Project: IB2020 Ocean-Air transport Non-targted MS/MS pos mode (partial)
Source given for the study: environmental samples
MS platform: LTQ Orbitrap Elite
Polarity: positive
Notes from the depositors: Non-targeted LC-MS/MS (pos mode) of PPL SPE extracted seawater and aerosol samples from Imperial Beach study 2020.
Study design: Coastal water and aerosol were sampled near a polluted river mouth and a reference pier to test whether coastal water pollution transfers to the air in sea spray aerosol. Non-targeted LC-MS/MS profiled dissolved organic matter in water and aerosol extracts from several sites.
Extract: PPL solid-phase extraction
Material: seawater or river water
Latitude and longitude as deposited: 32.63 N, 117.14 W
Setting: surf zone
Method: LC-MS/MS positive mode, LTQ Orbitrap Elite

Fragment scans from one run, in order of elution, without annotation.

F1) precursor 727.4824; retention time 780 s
727.4794|100%

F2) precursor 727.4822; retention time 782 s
727.4802|100%
727.5906|4%
727.6395|3%

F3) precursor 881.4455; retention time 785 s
270.9848|31%
288.9946|6%
321.1783|16%
323.1945|18%
329.0261|21%
603.2180|100%
604.2213|21%
605.2338|74%
606.2366|14%
881.4417|54%

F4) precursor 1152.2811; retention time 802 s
55.9501|10%
63.0217|12%
88.0475|9%
102.8773|11%
124.9159|11%
185.0654|13%
214.1501|11%
233.8056|10%
239.0248|11%
316.6807|10%
331.8616|11%
514.8501|13%
523.1112|11%
543.9760|10%
579.3187|16%
596.1710|10%
706.6719|13%
728.1164|10%
775.0869|11%
1028.5405|11%
1069.6875|11%
1096.4183|12%
1152.2756|100%

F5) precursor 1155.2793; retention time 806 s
51.9434|6%
68.0822|5%
74.0288|6%
96.9986|6%
107.9666|6%
172.7845|6%
178.0093|6%
181.8451|7%
197.8301|6%
257.7449|6%
321.0090|6%
330.3664|6%
673.3472|6%
736.2165|7%
785.6408|9%
789.0621|7%
916.2795|7%
942.7598|7%
1155.2753|100%

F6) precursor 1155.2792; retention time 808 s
50.9659|5%
55.9398|5%
58.9437|5%
59.0269|5%
73.1045|5%
74.0805|9%
97.9649|6%
98.0470|5%
101.9454|6%
173.0319|6%
196.8895|6%
259.8787|6%
273.1097|6%
418.0342|6%
465.2191|6%
1155.2734|100%

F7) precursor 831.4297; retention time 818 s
270.9847|24%
273.1788|12%
288.9952|4%
321.1786|14%
329.0263|14%
555.2184|100%
556.2220|21%
603.2180|59%
604.2214|13%
831.4260|57%

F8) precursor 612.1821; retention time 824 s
91.0569|50%
93.0536|4%
114.0727|8%
149.0448|10%
167.0548|29%
168.0554|7%
169.0515|7%
221.0828|10%
223.0803|5%
225.0428|7%
239.0941|60%
240.0946|17%
241.0917|26%
268.9768|10%
285.0081|24%
286.0078|9%
287.0086|17%
287.9886|4%
288.9846|5%
299.0614|39%
300.0618|17%
301.0583|35%
303.0193|15%
305.0168|13%
344.9713|6%
346.9737|9%
355.0687|67%
356.0694|35%
357.0669|100%
373.0791|11%
374.0815|7%
375.0785|20%
417.0337|10%
418.9915|9%
419.9912|5%
420.9920|25%

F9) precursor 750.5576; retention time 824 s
71.0841|7%
85.0995|5%
327.0768|20%
453.2173|65%
579.3575|100%
705.4978|58%

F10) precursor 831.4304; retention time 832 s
270.9848|21%
273.1793|12%
321.1786|12%
329.0266|15%
555.2181|100%
556.2180|6%
603.2177|67%
831.4252|63%

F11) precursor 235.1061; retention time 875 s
111.0530|16%
151.0385|46%
161.0955|3%
175.0741|3%
175.1116|4%
179.1056|5%
189.0906|3%
189.1263|3%
193.0848|2%
207.1006|2%
217.0846|2%
217.1204|4%
235.1046|100%

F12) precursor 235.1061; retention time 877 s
111.0531|16%
151.0383|52%
161.0952|2%
175.0748|5%
175.1111|4%
179.1061|5%
189.0896|3%
189.1266|3%
193.1211|3%
207.0527|3%
217.0850|3%
217.1208|3%
235.1048|100%

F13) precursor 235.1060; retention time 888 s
111.0530|17%
115.0363|3%
147.1160|2%
151.0385|46%
161.0957|3%
175.0757|4%
175.1116|3%
179.1068|5%
189.0907|3%
189.1272|3%
193.1215|2%
206.9707|2%
207.0531|3%
207.1012|2%
217.0839|4%
217.1216|5%
235.1055|100%

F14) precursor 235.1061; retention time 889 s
111.0531|15%
147.0794|2%
151.0384|47%
161.0954|3%
175.0742|4%
175.1112|3%
179.1059|3%
189.0908|4%
189.1266|3%
193.1210|2%
207.0533|4%
207.1007|2%
217.0848|3%
217.1211|4%
235.1051|100%

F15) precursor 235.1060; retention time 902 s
111.0531|15%
147.0800|2%
151.0384|46%
161.0956|2%
175.0746|3%
175.1112|4%
179.1062|5%
189.0904|3%
189.1263|3%
193.0851|2%
193.1222|3%
207.1006|2%
217.0848|3%
217.1207|5%
235.1048|100%
